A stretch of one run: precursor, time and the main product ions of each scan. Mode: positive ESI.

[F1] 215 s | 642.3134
120.0830 62
263.9876 64
279.1247 77
328.6542 62
344.0486 72
344.1638 66
372.1109 62
387.1826 72
415.1324 64
419.2301 66
432.4712 75
523.3201 66
549.5082 72
570.5190 70
588.1512 96
595.6127 70
618.2510 64
621.6699 77
622.0499 66
639.3137 83
640.3610 85
642.3165 999

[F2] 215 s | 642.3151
114.0593 91
126.0554 64
129.1030 66
143.9934 64
166.0933 73
172.0406 64
199.1116 82
227.0528 73
250.0803 66
289.0809 75
313.1446 66
353.0627 82
386.1131 86
511.2458 73
516.6940 75
543.6166 71
565.6858 73
622.0308 98
627.3267 64
628.3471 68
637.6183 66
642.3154 999

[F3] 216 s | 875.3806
149.0708 49
187.0393 62
286.1841 53
295.1087 49
370.2521 49
373.6599 53
469.0556 56
488.2482 53
531.1431 73
555.1608 70
567.2042 58
577.5141 60
631.2692 53
649.0753 53
655.7651 49
737.3102 58
754.8497 87
766.7570 58
824.6148 60
855.2184 60
871.5588 92
875.3832 999

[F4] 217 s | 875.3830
138.1257 46
201.0573 66
239.1064 78
316.8182 57
362.0620 69
364.8855 57
395.2802 52
409.2099 46
446.1457 50
447.2754 57
468.0653 53
476.2069 50
493.0191 46
567.0576 57
615.5744 50
631.1638 71
649.1363 48
653.3124 53
681.6724 75
748.3053 53
751.3463 62
875.3837 999

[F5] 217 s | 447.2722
116.0671 42
120.0857 36
128.0718 92
161.1295 36
166.0240 32
166.1332 34
200.0466 30
321.0995 32
338.9036 32
357.1521 34
397.1556 33
430.3328 999
431.3333 263
432.3394 41
441.0223 38
444.3064 31
447.2738 310

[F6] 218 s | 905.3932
273.0873 23
439.2333 23
461.1833 34
461.6967 32
474.5044 25
475.1924 25
489.1941 23
490.7802 31
597.2215 61
598.2169 28
658.5488 25
664.8032 27
694.4532 26
696.2888 39
811.6293 34
826.8367 29
835.1318 26
837.7438 25
839.3138 28
889.3741 31
890.3383 24
905.3907 999

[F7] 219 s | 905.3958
429.2341 20
433.2334 10
447.2306 13
465.2652 13
489.2073 24
560.2380 20
579.2110 12
597.1792 11
597.2247 51
599.2293 12
611.2411 22
639.2258 20
645.2832 10
682.2623 13
702.8259 10
855.5494 27
856.4976 22
856.5338 26
857.5254 15
858.5346 11
903.3817 16
905.3945 999

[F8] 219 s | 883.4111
201.0556 100
202.0521 114
250.1438 314
256.0579 114
263.0723 206
295.0985 173
315.1330 176
323.0391 130
323.0910 999
324.0917 214
421.1652 119
422.1614 295
423.1686 187
437.1701 125
439.1871 477
440.1944 106
493.1926 144
527.7455 106
589.2700 235
617.2526 560
618.2582 219
883.4139 725

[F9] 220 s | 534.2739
393.2090 116
394.2106 48
411.2222 329
412.2191 67
413.2311 53
429.2324 497
430.2374 120
447.2404 402
448.2445 150
465.2082 38
465.2550 250
466.2600 78
467.2643 50
483.2187 58
483.2580 211
483.2968 45
484.2643 68
493.2465 50
511.2572 999
512.2548 208
513.2650 58
529.2490 42

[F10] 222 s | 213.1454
95.0620 83
125.9862 49
131.0002 143
143.9956 74
150.0667 52
161.9906 49
168.1021 103
171.0865 117
173.0513 54
179.0419 97
186.0895 89
188.9217 57
193.0969 94
202.1012 52
213.1450 999

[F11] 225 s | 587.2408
127.8313 41
180.1009 53
201.0539 99
210.1127 45
211.1223 69
283.1450 36
315.1238 36
323.0888 39
343.1667 999
344.1689 176
439.1947 36
464.2183 36
466.2294 80
585.3138 35

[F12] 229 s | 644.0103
178.9939 57
194.0972 59
247.0881 78
251.8678 114
264.1463 69
312.1486 72
331.0812 88
332.0856 65
369.1624 65
407.0694 59
460.6749 67
462.0151 110
470.1932 61
476.6769 80
486.9326 59
567.8196 69
569.9770 61
571.0276 84
573.5076 61
641.0052 69
641.8148 98
644.0117 999

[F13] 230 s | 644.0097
136.0083 84
172.9671 87
253.9427 90
262.0665 84
266.1118 84
277.1542 87
281.0875 84
331.1207 84
351.1760 93
357.2090 115
359.2326 84
371.1879 90
433.0635 84
469.2294 87
490.5323 84
504.9245 100
517.1807 109
531.9507 152
572.0998 96
591.3328 87
602.0312 109
644.0150 999

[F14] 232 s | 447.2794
85.1012 529
122.0254 646
124.0384 490
149.0932 509
151.0114 490
165.0521 490
165.0890 490
263.1960 627
276.1373 607
285.0965 666
288.0118 568
291.1937 999
292.9162 568
317.0912 646
353.2395 685
376.1088 548
376.4541 901
400.0681 627
404.9887 666
405.8531 568
430.3521 803
445.2614 568

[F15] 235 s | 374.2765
119.0845 36
133.0997 43
145.1004 45
147.1174 49
157.1005 32
159.1161 62
161.1316 38
171.1170 33
173.1317 34
185.1331 36
199.1468 42
213.1635 91
245.1543 55
247.1686 33
337.2542 62
355.2631 999
356.2661 287
357.2697 34
374.2769 67

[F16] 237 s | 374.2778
133.1000 33
145.1008 59
147.1165 36
159.1169 45
171.1166 33
185.1317 45
199.1483 31
213.1637 79
247.1703 45
337.2539 43
355.2635 999
356.2661 261
357.2705 35
374.2771 77

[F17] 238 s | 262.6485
98.9745 82
105.0708 87
150.0646 270
158.0853 85
159.1215 87
169.0725 82
173.0778 95
177.0842 85
181.0706 116
193.0036 85
196.0929 123
204.0758 85
215.1195 239
224.1250 999
230.1154 98
233.1319 272
242.1354 763
251.0963 87
251.1348 121
254.1476 126
261.1049 149
261.1415 177

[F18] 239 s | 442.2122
137.0577 490
138.0624 101
153.0801 76
176.0511 87
177.0520 87
247.1227 221
250.1403 168
269.1159 117
280.0332 94
293.1485 78
308.0658 203
309.0651 115
316.1949 124
324.1416 76
344.6693 76
351.0893 166
353.1577 81
353.1869 219
408.2113 78
439.1874 90
440.1833 147
442.2137 999

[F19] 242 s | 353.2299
87.0546 58
109.1033 62
133.1011 146
142.0760 58
155.0849 62
159.1219 148
161.9936 60
171.1124 62
183.0976 64
185.1398 84
201.0383 73
244.1926 73
253.1402 64
274.1865 66
279.1063 62
287.1171 97
291.1065 62
308.1833 69
310.0414 62
310.8725 71
323.1473 60
353.2310 999

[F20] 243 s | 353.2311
131.0698 70
145.1004 164
146.1012 68
147.1166 65
157.1017 124
173.0146 72
177.0713 68
185.1359 103
187.1527 68
192.9530 65
213.1638 75
217.0784 80
235.1587 87
247.1715 77
259.2091 112
260.1739 65
287.1237 84
294.1024 75
305.1233 72
306.1776 68
316.1584 72
353.2267 999

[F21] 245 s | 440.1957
107.0879 103
118.0847 83
145.0243 312
148.0632 75
171.1109 78
175.0747 78
177.0535 999
177.1645 78
178.0278 81
188.9519 75
233.0066 89
237.1548 81
262.1976 81
303.0901 78
325.1106 173
339.2202 125
361.4117 83
370.0831 78
378.0514 109
390.2745 95
403.0443 78
421.2986 89

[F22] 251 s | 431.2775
119.0896 57
140.1036 61
145.1013 53
159.1176 61
173.0912 65
209.0091 53
232.1532 53
242.0951 55
282.1989 59
290.2240 61
293.2075 57
303.1006 53
355.2764 82
356.2693 78
379.2943 57
380.1451 71
388.6890 63
409.0376 59
412.3136 59
415.3317 145
418.4874 80
431.2762 999

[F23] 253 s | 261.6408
93.0684 57
95.0839 63
154.0726 59
164.0768 59
176.0779 57
178.0838 56
182.1023 48
183.0246 50
184.0931 136
185.1307 83
191.0982 103
193.1019 50
195.0632 50
201.1271 57
205.1102 54
217.0829 60
223.1140 169
232.1223 588
240.9994 53
241.1266 999
250.1322 509
253.1223 50

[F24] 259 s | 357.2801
102.0576 91
110.0726 114
133.1027 163
135.1081 120
156.0728 131
162.1392 114
201.1635 151
202.1648 83
215.1800 74
221.1490 100
241.1880 74
255.2044 94
256.2416 91
257.2288 91
261.1871 100
277.0710 106
297.0345 137
308.1443 77
338.2032 94
348.1512 106
355.2677 317
357.2814 999

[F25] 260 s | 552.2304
145.1028 84
207.0983 76
233.0855 76
339.0502 94
385.0749 92
395.2308 145
413.2335 564
414.2419 201
415.2186 84
431.2487 211
432.2463 173
449.2458 183
472.1876 89
474.9912 81
475.3534 89
493.1928 252
494.1999 79
511.2086 356
529.2155 999
530.2192 300
531.2172 119
531.3217 117

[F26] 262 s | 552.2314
135.1177 64
201.1647 57
255.0886 102
395.2249 194
413.1335 54
413.2384 490
414.2406 79
419.1523 53
431.2484 188
432.2556 91
449.2538 80
490.2001 50
493.1891 198
493.6830 60
494.1946 71
511.2030 389
512.2037 82
529.2156 999
530.2138 235
531.1976 83
535.3284 53
552.2287 51

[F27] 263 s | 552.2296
149.1258 32
161.1302 41
251.0932 56
269.1041 92
349.0608 38
393.1442 35
395.2255 217
413.2391 222
414.2328 77
431.2449 189
432.2516 37
432.2753 41
449.2296 35
493.1935 141
494.1945 67
511.1974 186
512.2020 95
529.2167 999
530.2201 233
531.2110 58
547.2294 37
552.2275 65

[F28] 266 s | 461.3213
95.0836 91
130.0433 45
235.1340 63
240.1604 46
253.1070 55
257.1393 45
257.9818 45
263.1593 70
269.2256 48
287.1353 55
305.1068 48
333.0674 46
350.1009 75
401.6884 55
418.1153 55
420.9939 48
433.1066 62
441.2941 48
445.3327 45
458.8275 87
459.6938 86
461.3220 999

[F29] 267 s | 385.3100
109.1055 77
131.0852 77
135.1113 67
146.1039 65
155.8704 63
157.0989 77
160.1800 69
161.1317 152
173.1302 128
184.8710 71
225.1665 99
253.1934 126
281.2237 95
338.0678 67
341.0045 73
350.2910 113
353.2068 91
367.2925 77
368.2923 63
368.8999 73
383.2498 77
385.3128 999

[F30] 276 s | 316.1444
120.0830 81
124.0746 239
139.0365 73
149.0594 999
150.0191 104
150.0561 73
171.1188 107
180.1011 993
182.0474 107
214.0686 140
219.1422 79
222.0471 93
224.0697 90
232.9229 87
240.0557 466
244.0439 115
258.0633 219
260.1835 73
261.1859 73
263.0839 79
303.1682 387
306.1550 73

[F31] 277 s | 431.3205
109.0640 271
120.0909 254
141.0902 237
153.0712 237
158.1095 322
159.1112 373
173.1301 313
175.1453 398
183.1202 254
211.1497 305
213.1614 288
227.1778 322
248.9103 271
253.1935 373
296.1567 271
303.1707 525
305.2061 245
321.2550 373
413.3006 999
414.2694 254
414.3080 787
416.2348 254

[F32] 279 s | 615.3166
146.0590 82
180.1018 61
190.0320 43
202.0623 54
202.0835 311
203.0879 66
246.9278 43
281.1652 65
303.1683 61
304.1857 47
313.1499 673
314.1609 112
325.1511 236
326.1557 75
367.1594 63
395.2254 46
411.2170 67
431.2513 128
490.2203 78
493.1889 59
511.1967 103
615.3189 999

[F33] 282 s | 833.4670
81.0696 35
142.9383 34
218.0082 32
220.0230 32
221.0793 32
229.1613 36
245.0621 32
284.1636 42
323.0843 41
359.0952 67
363.0706 46
377.1080 79
395.2271 36
396.3087 39
455.2422 41
456.1297 34
472.7791 34
505.7148 35
527.7388 46
734.8541 38
831.9312 46
833.4706 999

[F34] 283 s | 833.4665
147.0436 23
166.9654 26
271.2717 36
301.2898 24
337.1012 23
359.0812 54
377.1033 30
395.2253 23
405.1395 22
442.2362 21
536.8352 21
562.5688 21
573.1765 21
617.1602 21
629.4074 28
691.7458 21
699.5874 24
770.2755 21
773.0318 21
830.9586 24
831.4555 34
833.4709 999

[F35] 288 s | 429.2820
101.0571 146
115.0742 81
142.1206 79
145.0987 149
147.0869 81
173.0795 81
199.1506 149
218.9380 95
225.1658 79
239.1802 81
241.1962 146
316.1541 81
331.2208 106
349.2927 89
355.2726 116
367.2973 127
380.9290 97
389.0568 97
391.0381 127
413.3058 531
414.3070 108
429.2860 999

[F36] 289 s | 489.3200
124.0919 71
140.9975 82
145.0514 66
145.1001 68
198.9818 71
200.1311 66
232.1417 66
254.1145 73
260.9818 73
283.7163 101
299.1673 68
365.0519 73
418.2737 66
427.3159 99
437.3414 68
443.3108 127
456.5379 66
469.2929 68
471.3184 103
477.3037 113
481.1482 73
489.3191 999

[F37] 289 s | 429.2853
145.1023 91
147.1137 51
148.1263 41
157.1020 52
159.1141 45
171.1175 111
173.0954 40
185.1317 76
186.1378 41
213.1610 71
239.1803 67
241.1910 102
253.1941 67
268.9556 44
337.1956 72
353.6547 45
356.2566 42
361.7283 40
367.2988 52
388.2609 40
413.3077 999
414.3023 114

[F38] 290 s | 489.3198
96.0878 81
157.0981 90
175.0337 73
175.1456 73
193.1248 84
211.1131 73
221.0955 90
232.0043 79
270.1657 93
275.0187 76
292.0192 84
344.9779 90
348.3571 84
385.3396 95
426.9244 90
427.3260 236
428.3180 115
443.3192 140
460.2842 84
471.3035 199
472.3211 93
489.3185 999

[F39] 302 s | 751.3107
156.0803 35
327.8773 40
342.3167 34
437.1474 44
437.1933 999
438.2012 187
439.2079 101
445.2629 37
595.1328 37
709.2829 40
726.9578 34

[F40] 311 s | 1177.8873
357.2796 999
358.2826 282
359.2855 36
375.2911 100
785.5946 262
786.5974 137
787.6015 41

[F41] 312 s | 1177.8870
339.2693 34
357.2792 999
358.2833 272
359.2867 40
375.2897 108
785.5941 338
786.5968 204
787.6000 50

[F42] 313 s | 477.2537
84.0805 46
104.0464 47
193.1257 48
240.1367 44
395.2309 76
403.7703 55
413.2417 112
414.2441 47
416.8213 50
431.2431 216
432.2445 74
433.3101 54
449.2573 999
450.2624 308
451.2599 68
451.2861 48
467.2014 50
467.2684 359
468.2721 185
473.2336 42
475.2687 46
477.2563 92

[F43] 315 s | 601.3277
99.0790 69
204.2047 93
260.0918 69
288.1830 80
298.2778 88
341.1806 69
341.3037 999
342.3102 465
353.1025 69
369.1700 75
384.1538 102
425.0542 99
471.2570 69
478.1171 75
481.3561 83
541.9958 72
555.9963 96
563.3983 69
565.3049 104
584.3278 102
598.3640 118
599.4860 91

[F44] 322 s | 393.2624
81.0317 44
85.0276 60
110.0696 42
124.0884 42
126.0221 45
130.0674 47
133.0685 41
139.0459 38
160.1148 45
204.1812 55
247.9300 80
273.0398 41
275.9903 44
279.9434 42
312.7813 41
314.8742 55
322.2765 38
351.0877 45
373.2253 49
391.2265 75
391.2709 67
393.2611 999

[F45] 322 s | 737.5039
77.0142 87
80.9466 59
112.9938 54
180.8943 56
184.0744 99
213.9762 56
243.1409 71
323.0797 56
354.1147 75
354.2833 71
384.1634 71
389.0560 61
487.4786 78
537.1976 78
562.9849 56
588.7454 68
603.6956 66
634.3018 56
696.6473 56
712.3687 61
735.3846 61
737.5013 999

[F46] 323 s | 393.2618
85.0272 57
110.0721 62
124.0730 31
152.0118 29
188.0689 29
215.1431 33
261.1041 36
337.9852 29
350.9806 34
355.2639 57
357.3317 29
358.0130 61
359.0742 35
359.2031 37
368.2884 35
371.8915 43
372.2727 33
375.2960 29
379.0814 32
384.1416 37
391.2493 100
393.2629 999

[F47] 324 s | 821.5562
143.1048 64
160.9506 102
203.0448 62
264.2013 79
275.1440 69
293.0099 64
348.0926 82
356.2699 82
413.2655 270
414.2739 102
431.2854 109
452.2716 121
489.1590 74
636.4700 67
661.0131 64
766.0590 72
773.0546 64
798.2379 79
801.0605 69
817.4975 79
818.5494 67
821.5637 999

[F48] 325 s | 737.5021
109.1111 19
130.0626 12
184.0745 19
194.0118 13
240.0988 14
274.1754 18
304.0662 17
309.0587 13
353.2298 16
353.2677 15
368.1647 14
431.0012 12
443.7129 12
515.3151 14
545.0674 19
562.3793 16
563.3707 18
625.0167 14
680.9947 19
734.5497 12
735.3207 14
737.5061 999

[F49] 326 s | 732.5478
99.0801 464
115.0776 446
131.0802 464
184.0757 892
291.2195 892
298.2520 446
317.2736 500
339.6889 446
359.1225 464
385.1520 696
389.1750 482
556.2646 642
573.2621 464
586.7520 482
607.2669 464
657.1044 446
677.1912 482
679.7115 553
701.4615 482
706.8182 767
715.2900 500
732.5482 999

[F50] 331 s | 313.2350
97.0971 128
99.0790 71
117.0710 113
143.0835 42
149.0593 204
172.1124 57
185.1308 62
186.0583 51
193.1159 42
194.1251 62
211.1335 67
212.1374 44
213.1514 57
221.0229 44
222.9625 42
261.1457 46
261.2149 57
293.2117 707
294.2166 292
295.2318 90
311.2598 83
313.2342 999

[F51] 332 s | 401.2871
85.0970 44
115.9594 91
159.1142 38
187.0252 51
194.9717 44
215.0285 37
227.1676 70
228.1805 37
247.1476 41
253.2690 40
268.9100 68
296.0487 37
315.0345 41
348.1168 41
355.1494 41
364.1971 51
381.8010 41
383.2460 38
383.3004 54
383.3421 44
399.3171 211
401.2876 999

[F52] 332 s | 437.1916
107.0851 80
151.0792 86
175.1210 200
177.0173 91
216.0645 171
217.0527 100
225.2269 91
266.2838 108
267.8401 88
297.7913 106
299.2608 999
311.2291 114
315.2935 137
357.6632 86
367.1836 117
379.2098 83
379.3077 117
380.2113 100
418.9325 86
420.3221 103
422.2549 134
437.1919 699

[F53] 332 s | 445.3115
117.0699 68
122.1060 68
136.0490 81
148.0612 99
149.1349 65
153.1034 78
187.1521 75
195.1123 70
205.0990 96
212.0551 68
240.1893 104
270.1504 68
275.0799 65
301.2546 148
320.0609 68
353.0471 101
377.7577 68
378.0471 81
401.1902 70
425.1701 73
443.3431 185
445.3165 999

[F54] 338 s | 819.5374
180.1120 64
184.0759 64
191.0023 50
263.9919 60
285.0701 50
291.1309 54
324.0566 54
349.2517 71
387.2112 58
403.7392 54
419.2130 50
431.2808 50
446.2413 50
478.2327 54
521.3095 54
553.5448 60
625.1346 77
627.0379 58
633.0756 58
677.2325 62
799.6548 67
819.5392 999

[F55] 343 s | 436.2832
158.0693 106
158.0926 175
171.0443 110
173.0193 147
216.0580 181
219.7539 96
264.2662 133
268.2679 157
282.2781 284
299.2607 999
333.0463 96
337.3971 96
339.2368 137
375.1984 99
395.9797 123
404.8054 137
409.7469 96
421.4474 96
422.2665 106
427.2590 116
427.7633 103
436.2852 948

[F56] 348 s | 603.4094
155.0110 141
175.1533 76
194.8772 84
220.0382 79
240.0979 76
243.0338 84
253.0072 95
261.0363 122
309.1557 84
341.3072 999
342.3032 252
343.3141 79
362.0990 81
447.7866 111
452.9839 76
508.2188 84
561.3681 97
577.3320 211
578.3564 87
579.4041 95
583.3242 241
603.4108 439

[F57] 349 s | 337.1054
83.0862 37
163.1228 53
189.1156 26
203.0925 34
203.2552 26
224.1315 53
231.8573 37
232.0495 30
251.0895 27
261.1003 41
267.1932 30
273.2223 49
297.1949 48
297.9958 37
300.0082 48
302.2297 40
307.1399 35
308.1896 35
321.8788 30
335.0045 38
335.2153 27
337.1058 999

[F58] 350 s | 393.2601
80.9459 20
86.0310 17
110.0707 81
155.0108 38
156.0771 186
167.0003 16
176.9348 17
179.0097 19
211.0153 16
221.2245 16
298.9471 26
303.1960 19
309.1244 16
331.6814 22
332.6514 16
340.6504 21
360.0134 19
372.2706 18
373.2858 19
380.2553 20
390.7945 21
393.2614 999

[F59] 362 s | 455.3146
216.0643 67
282.2792 101
313.2740 999
314.2777 256
393.2441 81
436.2854 128
437.2847 35

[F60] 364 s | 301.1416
83.0833 77
95.0845 153
121.0985 73
125.1212 109
149.9831 89
179.1363 77
204.0322 102
227.9664 61
232.9727 93
242.2920 67
246.9042 93
265.2545 77
265.2922 115
270.2717 144
277.0523 70
278.1159 80
282.2838 128
283.1740 70
299.0589 83
299.2079 93
299.3277 169
301.1429 999

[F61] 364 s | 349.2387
77.0063 45
112.0748 49
150.1303 60
158.8868 39
173.0282 39
176.0013 84
185.9510 47
192.8645 41
198.9905 41
201.0999 75
243.1403 60
277.1413 64
286.1924 60
287.7114 37
326.9759 47
335.0091 41
347.1912 39
347.2637 39
347.3250 56
349.2339 999

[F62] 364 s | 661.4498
136.9273 110
161.0934 114
223.7751 139
243.0971 110
280.0416 106
281.9619 114
296.1535 114
337.1057 999
338.2292 155
344.9664 106
349.2252 118
350.1216 110
355.2314 106
410.0367 114
459.0076 110
493.3708 114
505.7261 126
571.7042 131
575.1990 118
617.0264 114
641.4376 114
659.1548 131

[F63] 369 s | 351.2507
86.0487 82
129.0706 52
171.1184 74
172.9570 66
184.0860 115
227.1954 52
247.9393 66
271.0922 77
291.1014 66
305.0987 47
309.8998 74
309.9846 58
314.2777 52
315.2350 69
315.8781 88
328.1444 71
331.2106 58
336.2230 44
336.2925 44
349.1617 49
349.2882 49
351.2542 999

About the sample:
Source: Homo sapiens
Instrument: impact
Time: day 12
Material: feces
Extract: ethanol-water (9:1)
Method: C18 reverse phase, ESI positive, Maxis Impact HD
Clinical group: healthy
Data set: Malawi Legume Study
Tags: Stool, metabolomics
